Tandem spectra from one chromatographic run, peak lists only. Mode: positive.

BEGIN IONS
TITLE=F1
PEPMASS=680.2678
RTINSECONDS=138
249.1097 7
337.1025 44
338.1076 10
339.1823 10
365.1327 100
366.1363 19
367.0827 6
367.1461 7
557.1661 7
593.1766 6
END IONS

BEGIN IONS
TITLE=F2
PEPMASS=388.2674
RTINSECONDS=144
123.0821 14
133.0871 47
149.0962 33
163.1118 13
175.0970 16
177.1132 30
189.1295 25
207.1361 74
371.2264 100
372.2297 38
END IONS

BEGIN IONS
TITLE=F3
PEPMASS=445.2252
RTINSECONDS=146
105.0714 14
107.0837 10
132.0189 10
143.0858 16
181.0611 16
193.0835 14
247.1310 16
265.1436 100
313.0489 10
407.1462 10
END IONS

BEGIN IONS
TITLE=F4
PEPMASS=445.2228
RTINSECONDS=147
95.0481 7
133.1052 8
145.1002 7
175.0763 6
193.0861 9
199.1068 6
247.1315 25
265.1426 100
266.1441 20
283.1517 12
END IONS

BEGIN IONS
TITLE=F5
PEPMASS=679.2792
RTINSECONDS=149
121.0667 6
282.0557 6
337.1034 49
338.1082 12
365.1357 100
366.1379 22
492.4731 7
533.0844 6
611.2629 6
621.1536 6
END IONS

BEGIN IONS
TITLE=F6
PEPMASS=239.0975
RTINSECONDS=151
111.0784 100
136.0795 68
139.1535 63
155.0510 68
157.0529 63
163.0756 84
195.0485 63
212.1284 63
219.1006 79
237.1012 71
END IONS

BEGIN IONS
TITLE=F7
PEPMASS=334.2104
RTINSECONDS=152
105.0356 22
139.0549 10
149.0600 100
150.0621 19
160.1334 11
165.1247 8
174.1301 9
191.9674 10
215.0194 9
292.9748 8
END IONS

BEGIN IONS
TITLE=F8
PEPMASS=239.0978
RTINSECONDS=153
79.9815 51
95.0842 81
105.0338 100
105.0693 79
123.0855 53
177.0950 62
190.0549 57
203.1075 55
223.1650 77
237.0766 74
END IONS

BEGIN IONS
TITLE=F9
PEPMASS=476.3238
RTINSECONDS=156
133.0862 44
134.0840 9
177.1123 22
267.1242 11
371.1048 10
371.2302 13
415.2631 9
441.1877 10
459.2775 100
460.2849 25
END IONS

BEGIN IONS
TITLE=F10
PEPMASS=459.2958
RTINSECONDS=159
133.0866 100
177.1125 43
178.1177 15
219.1204 17
221.1382 49
283.1696 13
320.0991 18
327.1983 17
335.1226 12
415.2533 25
END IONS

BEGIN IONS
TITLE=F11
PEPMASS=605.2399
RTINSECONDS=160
157.9560 25
194.0833 22
265.1425 23
267.1580 26
307.0901 21
337.1012 29
365.1343 100
451.1236 21
591.3629 22
603.2094 32
END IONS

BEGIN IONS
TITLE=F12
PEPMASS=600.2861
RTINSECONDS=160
187.0748 26
204.0777 12
216.0802 12
249.1106 100
250.1181 34
251.1301 21
267.1212 78
268.1220 13
283.1552 13
365.1295 10
END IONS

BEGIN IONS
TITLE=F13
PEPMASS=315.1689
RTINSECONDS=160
105.0331 21
107.0464 8
149.0597 100
211.0722 17
225.0892 11
237.0920 11
241.0874 9
279.1367 46
280.1423 13
297.1512 7
END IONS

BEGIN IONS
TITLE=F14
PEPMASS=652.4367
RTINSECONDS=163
181.0517 9
209.0871 8
307.1562 9
309.1702 8
337.1032 100
338.1086 29
339.1747 8
353.2093 9
635.3839 21
636.3808 9
END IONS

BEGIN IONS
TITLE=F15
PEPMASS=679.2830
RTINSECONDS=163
137.0645 8
155.0039 6
205.0474 6
337.1033 54
338.1076 11
365.1361 100
366.1378 36
367.1382 7
423.2083 9
525.7007 8
END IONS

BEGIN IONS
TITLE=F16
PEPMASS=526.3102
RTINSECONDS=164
181.0491 100
281.1324 90
328.1779 48
337.1059 41
354.7429 44
397.1347 41
407.1259 52
477.5768 48
483.3031 48
523.3328 41
END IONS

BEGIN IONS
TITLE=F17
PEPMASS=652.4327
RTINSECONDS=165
123.0237 9
311.1625 9
329.2268 9
337.1050 100
338.1086 18
359.0888 9
371.0892 9
496.9879 10
526.7679 12
635.3849 10
END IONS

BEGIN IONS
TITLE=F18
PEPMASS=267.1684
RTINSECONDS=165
111.9624 39
122.1080 34
149.1005 34
170.1313 43
227.0923 40
247.0864 36
249.1122 86
253.0000 40
265.1121 60
265.1392 100
END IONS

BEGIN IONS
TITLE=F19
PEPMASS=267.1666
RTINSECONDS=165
121.1008 24
193.1233 27
207.1320 38
223.1353 30
231.1346 42
249.1122 100
250.1095 40
250.1501 39
265.1031 55
265.1392 84
END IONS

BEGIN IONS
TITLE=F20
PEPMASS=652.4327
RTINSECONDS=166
275.9979 7
307.1450 11
323.9881 6
337.1040 100
338.1077 26
339.1031 9
528.2932 6
635.3856 7
636.4012 12
649.7343 6
END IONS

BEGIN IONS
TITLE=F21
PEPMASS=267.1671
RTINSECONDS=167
99.0435 41
173.0038 40
189.0503 44
205.1243 40
213.1198 41
223.0551 43
231.1355 56
248.0813 43
249.1142 87
265.1432 100
END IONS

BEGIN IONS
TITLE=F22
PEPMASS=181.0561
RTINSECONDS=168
107.0699 100
123.0041 29
126.0415 17
138.0277 25
151.0761 21
153.0535 28
159.9729 17
163.1332 77
167.9884 17
171.0634 21
END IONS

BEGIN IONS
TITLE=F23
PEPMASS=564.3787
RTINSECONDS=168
133.0879 14
177.1106 24
267.1567 13
283.1732 11
307.1322 10
309.1892 12
337.0955 11
353.2150 22
547.3310 100
548.3257 22
END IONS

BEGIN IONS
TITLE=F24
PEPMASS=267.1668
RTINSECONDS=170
115.0534 17
145.0664 16
173.0604 21
190.0650 20
205.0838 24
217.0869 19
219.0848 16
249.1133 100
250.1154 23
265.1407 48
END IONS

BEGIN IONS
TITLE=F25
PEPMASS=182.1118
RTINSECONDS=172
107.0697 19
154.0747 4
163.1327 100
164.1354 11
END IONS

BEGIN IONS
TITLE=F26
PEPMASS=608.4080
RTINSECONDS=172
221.1383 15
267.1562 100
268.1594 15
327.2029 10
365.1358 18
366.1388 12
504.2932 11
591.3556 58
592.3535 20
593.3572 11
END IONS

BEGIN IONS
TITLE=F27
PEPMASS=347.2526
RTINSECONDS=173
137.0607 10
163.0760 10
164.0783 4
185.1148 100
186.1183 13
END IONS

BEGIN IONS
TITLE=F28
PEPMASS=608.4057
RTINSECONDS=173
133.0854 25
177.1144 18
265.1646 11
267.1549 86
268.1617 19
365.1325 20
441.2684 8
591.3580 100
592.3583 39
593.3656 12
END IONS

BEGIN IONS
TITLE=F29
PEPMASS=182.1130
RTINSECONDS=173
107.0710 13
154.0757 4
163.1327 100
164.1371 8
END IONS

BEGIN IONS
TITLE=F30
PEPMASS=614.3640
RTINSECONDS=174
160.9816 77
166.0817 71
177.0996 69
231.0541 80
267.1539 71
349.1893 100
439.1606 80
455.1913 69
461.7644 77
517.1026 69
END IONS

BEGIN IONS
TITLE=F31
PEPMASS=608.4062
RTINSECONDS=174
133.0847 15
177.1091 22
221.1376 14
267.1578 100
268.1578 24
309.1927 13
365.1363 38
366.1493 11
591.3559 55
592.3624 27
END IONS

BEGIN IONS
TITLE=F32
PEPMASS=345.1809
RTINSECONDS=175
105.0345 21
122.0359 10
133.0655 7
137.0592 42
138.0599 5
163.0760 47
164.0777 8
181.0512 6
185.1147 100
186.1186 10
END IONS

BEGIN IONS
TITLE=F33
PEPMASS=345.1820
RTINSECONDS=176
94.0396 13
105.0334 58
133.0651 10
137.0598 20
163.0763 98
164.0774 16
181.0484 16
185.1143 100
186.1201 13
327.1526 11
END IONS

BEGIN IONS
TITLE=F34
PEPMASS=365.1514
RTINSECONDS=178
121.0996 72
149.0934 69
194.0890 69
235.0606 81
236.1366 67
337.1678 72
349.1723 78
362.1870 67
363.1775 100
363.2379 67
END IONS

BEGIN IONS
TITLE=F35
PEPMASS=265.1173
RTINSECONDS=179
102.0459 26
147.0446 28
173.0597 70
190.0617 52
205.0842 100
209.1171 49
217.0841 39
223.0998 30
249.1474 26
263.1252 30
END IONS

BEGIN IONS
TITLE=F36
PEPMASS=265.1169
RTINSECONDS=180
115.0527 28
127.0508 16
128.0611 18
145.0641 34
173.0611 72
174.0618 22
190.0634 38
203.0695 20
205.0851 100
217.0850 59
END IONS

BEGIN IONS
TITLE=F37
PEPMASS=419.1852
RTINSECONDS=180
115.0547 30
145.0656 39
167.0700 36
190.0622 30
205.0858 100
217.0855 67
235.0964 67
265.1063 25
383.1473 36
401.1589 33
END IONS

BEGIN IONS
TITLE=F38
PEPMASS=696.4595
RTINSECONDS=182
177.1128 43
221.1391 27
300.1892 23
409.2152 23
506.3579 23
562.5764 28
618.1150 26
679.4060 100
680.4247 50
681.4119 28
END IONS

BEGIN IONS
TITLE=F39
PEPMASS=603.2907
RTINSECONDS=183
209.0484 23
227.0576 35
245.0692 43
246.0707 10
263.0780 21
365.1371 15
415.1635 100
416.1683 31
417.1693 10
433.1725 11
END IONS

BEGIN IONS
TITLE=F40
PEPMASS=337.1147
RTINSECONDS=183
133.0857 32
135.0794 28
151.0150 29
164.1019 28
177.1208 33
184.0727 28
234.0253 32
319.2426 29
335.1406 44
335.1809 100
END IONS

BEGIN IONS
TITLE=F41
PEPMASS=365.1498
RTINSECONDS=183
111.0723 42
217.1091 35
243.0972 100
247.0554 35
280.0892 39
309.6776 36
326.2331 39
345.1513 64
362.7038 38
363.1849 49
END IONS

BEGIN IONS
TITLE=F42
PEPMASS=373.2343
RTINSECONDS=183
105.0718 11
109.0998 17
119.0843 9
135.1160 26
137.0957 22
175.1475 15
193.1594 44
194.1614 10
211.1691 100
212.1746 14
END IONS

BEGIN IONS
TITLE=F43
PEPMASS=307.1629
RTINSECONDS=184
105.0360 60
121.0384 48
144.0031 48
169.1060 48
215.0895 50
269.7090 56
290.1571 54
291.1321 86
291.2012 54
305.1393 100
END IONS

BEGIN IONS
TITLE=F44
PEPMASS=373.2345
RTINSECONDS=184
109.1020 20
119.0878 11
124.0758 10
133.0881 8
135.1158 29
175.1467 16
179.0727 10
193.1581 11
211.1693 100
212.1702 17
END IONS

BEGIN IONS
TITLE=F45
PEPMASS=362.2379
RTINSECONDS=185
105.0334 36
133.0851 32
155.0988 18
162.0707 16
163.0762 100
164.0782 27
221.1380 21
243.1466 21
326.2371 24
360.2536 26
END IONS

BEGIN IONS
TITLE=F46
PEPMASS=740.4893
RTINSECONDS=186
221.1393 25
265.1376 25
265.1603 28
353.2039 22
505.0657 24
603.7800 21
723.4387 96
724.4388 100
725.4512 28
731.3934 22
END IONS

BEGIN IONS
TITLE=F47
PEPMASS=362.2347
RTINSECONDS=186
105.0329 36
133.0850 18
163.0748 100
164.0793 23
164.1299 11
177.1128 42
199.1264 17
221.1395 28
243.1504 12
326.2284 19
END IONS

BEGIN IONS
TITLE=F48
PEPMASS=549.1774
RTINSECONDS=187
181.0525 69
223.0314 53
246.1833 57
267.1555 84
337.1019 100
341.7135 53
365.1401 76
526.9894 59
547.1866 63
547.5030 69
END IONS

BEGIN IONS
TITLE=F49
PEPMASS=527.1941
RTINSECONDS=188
125.0628 6
153.0541 9
181.0498 100
182.0528 14
185.0797 27
199.0607 14
325.0932 17
343.0996 31
344.1089 8
365.1338 8
END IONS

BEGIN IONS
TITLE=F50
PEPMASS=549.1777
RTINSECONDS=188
117.0814 8
233.0786 10
234.0782 9
250.1055 9
337.1038 100
338.1084 38
339.1149 9
470.9181 8
526.9921 11
547.2768 8
END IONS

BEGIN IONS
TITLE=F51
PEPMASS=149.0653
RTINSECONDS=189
103.0566 5
105.0336 100
106.0373 15
109.0429 4
122.1038 4
END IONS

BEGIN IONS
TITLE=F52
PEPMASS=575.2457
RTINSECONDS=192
233.0768 12
365.1361 100
365.1881 9
366.1393 19
END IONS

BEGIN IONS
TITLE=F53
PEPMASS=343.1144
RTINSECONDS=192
105.0333 35
163.0756 100
164.0790 10
181.0492 17
199.0571 6
265.0127 7
283.0278 6
325.0889 16
326.2335 9
327.1756 6
END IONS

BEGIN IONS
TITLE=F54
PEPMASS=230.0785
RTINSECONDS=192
105.0332 29
149.0602 100
150.0647 16
179.0029 8
197.0101 5
207.0542 5
211.0961 46
212.0978 11
215.0214 4
END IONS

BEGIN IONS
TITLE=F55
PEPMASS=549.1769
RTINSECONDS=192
111.0744 5
181.0457 11
209.1218 5
233.0786 22
337.1051 100
338.1079 17
339.1096 10
365.1337 8
424.1541 6
527.0059 6
END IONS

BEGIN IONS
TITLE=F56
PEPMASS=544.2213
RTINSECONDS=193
153.0541 9
181.0500 93
182.0528 9
185.0814 20
199.0611 11
233.0781 27
326.0915 9
337.1040 100
338.1119 12
343.1027 47
END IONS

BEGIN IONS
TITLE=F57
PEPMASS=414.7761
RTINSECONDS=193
113.0592 6
177.1092 7
221.1359 7
233.0781 100
234.0824 14
265.1612 10
284.1605 7
406.7504 8
408.0979 6
413.2216 8
END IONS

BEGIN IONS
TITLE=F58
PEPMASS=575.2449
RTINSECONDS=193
160.9891 5
179.0017 6
233.0799 12
363.0348 6
365.1364 100
366.1383 31
381.0479 6
END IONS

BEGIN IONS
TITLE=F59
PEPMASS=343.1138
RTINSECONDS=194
105.0323 52
133.0879 6
163.0752 100
164.0774 14
183.0975 6
196.1218 6
199.0585 5
227.1778 7
273.1877 5
326.1031 5
END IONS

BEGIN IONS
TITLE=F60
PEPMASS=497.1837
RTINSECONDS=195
123.0435 10
125.0564 9
151.0393 100
152.0423 14
153.0542 16
169.0505 21
185.0807 31
295.0784 20
297.1457 13
313.0919 37
END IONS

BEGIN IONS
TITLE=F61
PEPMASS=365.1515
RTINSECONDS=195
133.0970 41
151.0710 38
167.1055 40
197.1337 37
201.1627 37
229.0796 63
243.1000 100
251.1272 100
363.1784 99
363.2209 41
END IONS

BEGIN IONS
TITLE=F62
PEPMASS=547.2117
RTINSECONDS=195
98.0645 8
209.1158 15
233.0789 18
247.1302 8
331.0547 7
337.1037 100
338.1104 22
444.6730 9
455.2389 8
467.3004 8
END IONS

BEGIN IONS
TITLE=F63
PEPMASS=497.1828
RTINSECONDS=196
125.0621 9
141.0532 8
151.0391 100
152.0426 15
154.0621 11
169.0482 18
185.0799 32
295.0804 23
313.0927 42
314.0922 7
END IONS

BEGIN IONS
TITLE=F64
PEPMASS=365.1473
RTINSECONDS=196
109.0689 40
135.0469 30
181.0799 38
193.2062 31
223.1205 33
243.0999 100
251.1237 60
309.1662 38
326.2323 34
363.1762 76
END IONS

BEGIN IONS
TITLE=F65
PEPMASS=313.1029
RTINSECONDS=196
105.0337 35
125.0165 10
149.0595 100
151.0401 18
153.0546 7
159.1201 10
249.0405 8
271.2653 8
279.1429 8
293.0632 8
END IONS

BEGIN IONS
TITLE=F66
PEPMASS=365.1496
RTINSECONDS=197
155.1079 28
195.0976 37
251.1256 100
252.2070 35
280.0424 25
292.1552 25
308.2179 35
309.1702 34
327.2349 55
363.1706 35
END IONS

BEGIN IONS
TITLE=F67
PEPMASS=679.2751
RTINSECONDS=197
93.0678 8
131.0846 14
337.1039 64
338.1089 15
365.1366 100
366.1355 13
366.2016 12
367.1418 17
368.1462 8
502.2990 9
END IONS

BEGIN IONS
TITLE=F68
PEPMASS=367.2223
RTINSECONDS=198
251.1246 10
309.1620 9
365.1362 100
365.1907 10
END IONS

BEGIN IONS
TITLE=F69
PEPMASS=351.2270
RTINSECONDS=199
151.0345 27
181.0887 29
187.0301 32
209.0746 27
214.0672 27
235.0900 54
293.1352 28
333.2028 32
349.1575 100
349.1967 32
END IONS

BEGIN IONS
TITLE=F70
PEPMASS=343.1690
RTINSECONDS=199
105.0333 67
107.0814 10
137.0585 12
163.0754 100
164.0784 17
219.0999 11
233.2017 10
275.1927 12
293.2063 12
335.1519 9
END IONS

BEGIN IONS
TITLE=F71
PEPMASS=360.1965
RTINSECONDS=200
105.0329 22
163.0756 100
164.0796 15
179.1055 7
237.1502 6
258.0759 6
295.1774 6
307.1879 6
342.1254 5
343.1175 9
END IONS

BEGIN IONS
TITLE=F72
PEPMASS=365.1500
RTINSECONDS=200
105.0685 36
166.0478 36
208.1080 44
243.0944 36
251.1262 100
287.1709 39
309.1635 56
310.0590 41
363.1886 42
363.3060 38
END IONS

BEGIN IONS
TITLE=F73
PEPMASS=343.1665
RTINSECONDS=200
105.0327 75
149.1346 8
163.0741 100
164.0762 23
206.0738 7
217.1589 7
225.1104 8
247.0553 7
253.1267 8
293.0293 8
END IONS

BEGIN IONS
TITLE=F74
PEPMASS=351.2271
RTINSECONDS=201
169.0155 50
173.0509 58
179.1082 50
235.0907 72
243.0590 88
294.1876 64
307.1409 100
326.0996 52
349.1724 62
349.2030 56
END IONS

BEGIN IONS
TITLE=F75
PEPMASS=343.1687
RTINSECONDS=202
105.0329 69
106.0347 9
163.0754 100
164.0792 16
217.1530 6
284.1833 7
307.1874 7
310.1289 7
311.2338 6
314.2179 6
END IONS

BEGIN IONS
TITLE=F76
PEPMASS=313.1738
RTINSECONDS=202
103.0586 15
105.0344 29
149.0595 90
209.0656 13
211.0738 33
225.0920 17
237.0927 23
279.1376 100
311.1487 14
311.2539 13
END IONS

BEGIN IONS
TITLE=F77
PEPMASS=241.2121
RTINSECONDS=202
123.1160 77
145.1026 39
149.0545 35
158.9722 34
159.0650 33
163.0729 100
201.1117 61
209.1493 64
220.0994 52
239.0876 46
END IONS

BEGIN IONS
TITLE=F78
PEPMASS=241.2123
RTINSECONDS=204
109.1010 71
163.0779 57
187.0764 54
197.0696 40
201.1115 69
209.1508 100
223.0969 68
235.1276 40
239.0841 63
239.1217 60
END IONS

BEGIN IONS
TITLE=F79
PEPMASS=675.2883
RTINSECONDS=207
133.0635 15
137.0586 15
151.0389 94
181.0478 16
313.0925 100
314.0968 13
337.1049 28
338.1063 15
363.1747 16
365.1370 63
END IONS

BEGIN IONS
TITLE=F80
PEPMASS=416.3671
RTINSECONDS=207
98.0960 54
107.0876 50
127.0790 58
194.0778 52
221.0021 52
254.2350 50
261.1929 100
300.2185 80
343.2183 50
400.3087 80
END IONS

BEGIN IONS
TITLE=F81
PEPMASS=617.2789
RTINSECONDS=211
175.1286 60
183.0653 56
205.0989 60
337.1070 100
426.2613 58
432.9059 60
516.2711 60
600.9972 60
614.2538 70
615.2362 64
END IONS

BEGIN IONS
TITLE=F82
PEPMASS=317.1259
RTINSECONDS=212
106.0388 8
107.0485 6
121.0252 6
149.0594 100
150.0621 13
172.1185 6
183.0841 7
249.0282 9
286.1140 6
300.2030 6
END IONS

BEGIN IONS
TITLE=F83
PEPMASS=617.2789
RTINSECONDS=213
107.0480 62
255.1521 62
260.1497 64
269.8265 74
337.1161 95
445.1389 74
585.3483 64
596.3332 64
614.7565 76
615.2513 100
END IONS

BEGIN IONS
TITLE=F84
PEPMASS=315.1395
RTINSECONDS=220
104.8831 9
105.0330 33
106.0362 9
121.0951 8
149.0595 100
150.0632 11
153.0226 10
177.0915 13
219.0203 8
313.2036 8
END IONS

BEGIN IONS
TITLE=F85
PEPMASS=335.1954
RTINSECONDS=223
105.0360 34
149.0602 100
150.0621 66
151.0623 25
167.1057 26
188.1494 29
200.0815 30
251.0780 26
265.0503 26
276.1667 25
END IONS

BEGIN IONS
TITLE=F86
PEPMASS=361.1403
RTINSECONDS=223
105.0336 27
163.0758 100
164.0816 19
237.0614 7
246.0907 8
267.2949 9
277.1223 7
329.1030 23
330.1067 11
339.0579 8
END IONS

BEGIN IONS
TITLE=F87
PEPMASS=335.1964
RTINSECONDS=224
105.0333 78
145.0356 41
149.0578 100
150.0654 94
169.1215 56
225.1118 46
273.0005 50
276.1302 43
307.2158 48
314.1440 41
END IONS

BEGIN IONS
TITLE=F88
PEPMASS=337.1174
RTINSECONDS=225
120.0795 23
121.1061 15
148.0658 16
166.0842 26
291.2146 16
292.0770 18
299.1840 16
315.6893 15
335.1830 100
335.2188 24
END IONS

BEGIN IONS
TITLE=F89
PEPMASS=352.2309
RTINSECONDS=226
123.0811 72
151.0711 72
187.1497 72
208.0936 72
209.0814 86
221.0789 72
279.1414 79
291.1195 79
300.1682 76
309.0479 100
END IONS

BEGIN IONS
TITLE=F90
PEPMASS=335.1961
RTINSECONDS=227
105.0318 44
149.0587 100
158.9972 47
168.1119 42
218.0474 44
252.9684 45
260.1335 45
326.1927 42
333.1711 45
333.2071 49
END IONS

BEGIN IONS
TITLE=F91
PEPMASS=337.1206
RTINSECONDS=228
137.1343 7
163.0439 7
176.0663 8
189.1595 8
249.0422 7
252.1247 8
301.2266 7
314.0479 7
318.2518 7
335.1820 100
END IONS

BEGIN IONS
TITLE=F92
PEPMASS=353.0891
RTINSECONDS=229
105.0358 9
109.0655 9
129.0725 11
210.1204 9
229.0875 9
312.0926 15
315.1064 9
317.1709 8
351.1431 24
351.2138 100
END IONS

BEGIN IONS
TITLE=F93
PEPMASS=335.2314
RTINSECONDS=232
130.0705 20
140.0483 22
149.0596 100
149.1078 26
150.0650 34
165.0939 20
215.0921 21
237.1468 20
239.1135 24
333.1709 33
END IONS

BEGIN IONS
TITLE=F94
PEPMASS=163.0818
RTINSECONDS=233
91.0552 4
105.0336 100
106.0372 13
139.0713 4
145.0139 8
145.0665 4
END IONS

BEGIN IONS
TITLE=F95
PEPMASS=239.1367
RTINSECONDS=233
105.0333 58
106.0381 6
163.0754 100
164.0784 17
END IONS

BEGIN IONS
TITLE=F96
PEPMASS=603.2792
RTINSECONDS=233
105.0358 4
261.1099 22
270.1366 4
363.1820 5
365.1355 100
366.1396 32
END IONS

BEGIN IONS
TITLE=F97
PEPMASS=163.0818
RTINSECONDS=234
104.9727 5
105.0334 100
106.0365 8
136.0468 4
END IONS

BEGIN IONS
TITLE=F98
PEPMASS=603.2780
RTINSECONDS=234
129.0725 5
188.1028 5
259.0955 9
261.1073 15
314.1930 5
365.1348 100
366.1397 32
367.1417 13
396.2238 5
474.2845 6
END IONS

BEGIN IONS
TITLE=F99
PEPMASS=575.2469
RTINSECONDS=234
125.0609 7
133.0832 11
241.1346 7
261.1108 25
317.1638 8
335.1796 12
337.1053 100
337.1527 8
338.1095 26
365.1357 11
END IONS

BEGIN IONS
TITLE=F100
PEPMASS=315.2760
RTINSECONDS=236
105.0330 10
149.0596 39
150.0636 5
212.2004 100
213.2035 15
END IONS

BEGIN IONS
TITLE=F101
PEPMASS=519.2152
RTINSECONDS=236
119.0819 63
296.1822 83
337.1016 74
365.2067 71
455.7720 71
458.1989 100
464.3650 71
482.1803 83
516.4962 69
517.2879 94
END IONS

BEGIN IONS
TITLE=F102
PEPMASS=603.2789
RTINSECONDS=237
261.1093 14
262.1142 4
365.1371 100
366.1392 27
367.1399 7
END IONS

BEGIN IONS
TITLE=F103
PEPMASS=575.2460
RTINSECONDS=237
178.9984 6
261.1086 35
262.1094 23
335.1877 6
337.1056 100
338.1064 30
339.1136 10
340.0727 10
358.0797 13
365.1379 7
END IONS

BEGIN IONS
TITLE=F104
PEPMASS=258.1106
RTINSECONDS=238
105.0337 33
106.0366 6
160.9915 5
163.0754 100
164.0792 11
197.0118 6
215.0237 4
239.1279 29
240.1326 10
END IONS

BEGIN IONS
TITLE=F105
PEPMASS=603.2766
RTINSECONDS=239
261.1079 37
262.1114 5
365.0890 6
365.1367 100
366.1385 17
367.1139 5
367.1436 4
367.1987 5
385.1274 5
END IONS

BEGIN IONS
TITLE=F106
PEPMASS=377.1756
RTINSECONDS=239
105.0332 7
179.0013 8
197.0113 7
242.1726 6
258.1015 100
259.1059 7
END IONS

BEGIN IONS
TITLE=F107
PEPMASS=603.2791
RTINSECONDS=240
261.1095 16
365.1353 100
366.1384 18
367.1386 10
END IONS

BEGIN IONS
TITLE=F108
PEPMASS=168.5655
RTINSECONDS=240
99.0443 100
101.0241 57
105.0324 47
107.0848 41
111.0429 54
125.0966 63
129.0928 28
135.0809 27
157.0510 39
166.0566 47
END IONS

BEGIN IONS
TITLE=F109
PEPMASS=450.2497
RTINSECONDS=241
111.0436 6
155.0701 12
433.2064 100
434.2106 26
435.2105 10
END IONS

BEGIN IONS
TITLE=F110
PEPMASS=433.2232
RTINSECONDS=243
111.0439 40
155.0705 100
156.0722 22
217.1076 94
227.1286 41
245.1417 30
261.1360 32
389.1784 64
390.1837 32
413.2141 26
END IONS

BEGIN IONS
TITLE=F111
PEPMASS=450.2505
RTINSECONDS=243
111.0437 7
113.0585 6
155.0723 12
173.0790 6
236.0801 6
389.1799 5
413.2159 6
433.2076 100
434.2096 27
435.2104 7
END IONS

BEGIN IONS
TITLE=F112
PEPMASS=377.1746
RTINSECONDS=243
105.0328 4
179.0012 5
258.1010 100
259.1051 6
277.0734 5
295.0842 11
END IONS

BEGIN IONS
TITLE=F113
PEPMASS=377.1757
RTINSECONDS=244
160.9895 4
197.0113 6
258.1009 100
259.1040 12
260.0970 5
277.0745 4
295.0857 6
313.0963 4
END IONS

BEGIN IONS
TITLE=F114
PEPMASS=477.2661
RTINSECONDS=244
105.0335 40
117.0911 23
163.0751 100
183.1782 6
239.1268 66
240.1334 12
261.1088 7
457.2382 6
458.2560 11
475.2717 6
END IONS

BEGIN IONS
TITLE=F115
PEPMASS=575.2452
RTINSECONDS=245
133.0833 7
227.1628 9
261.1105 72
337.1036 100
338.1079 28
339.1107 10
365.1375 15
477.4120 7
560.3289 7
573.3176 8
END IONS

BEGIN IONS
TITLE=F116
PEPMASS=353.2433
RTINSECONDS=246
141.0903 60
197.0779 40
207.1453 40
208.1022 46
211.0987 42
219.0997 44
257.2491 42
299.1633 42
337.1967 42
351.2106 100
END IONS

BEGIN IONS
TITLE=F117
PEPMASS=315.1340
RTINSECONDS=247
97.0629 8
105.0315 22
113.0654 8
125.0987 14
149.0596 100
150.0642 13
173.1136 10
277.2166 11
278.2188 15
313.0207 9
END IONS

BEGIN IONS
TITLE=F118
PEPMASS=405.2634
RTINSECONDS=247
171.1013 8
189.1129 6
217.1431 24
227.1280 13
245.1376 26
369.2285 15
370.2289 6
387.2375 100
388.2408 20
389.2449 4
END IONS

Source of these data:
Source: Homo sapiens
Mass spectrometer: maXis
This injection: material: skin swab
Study: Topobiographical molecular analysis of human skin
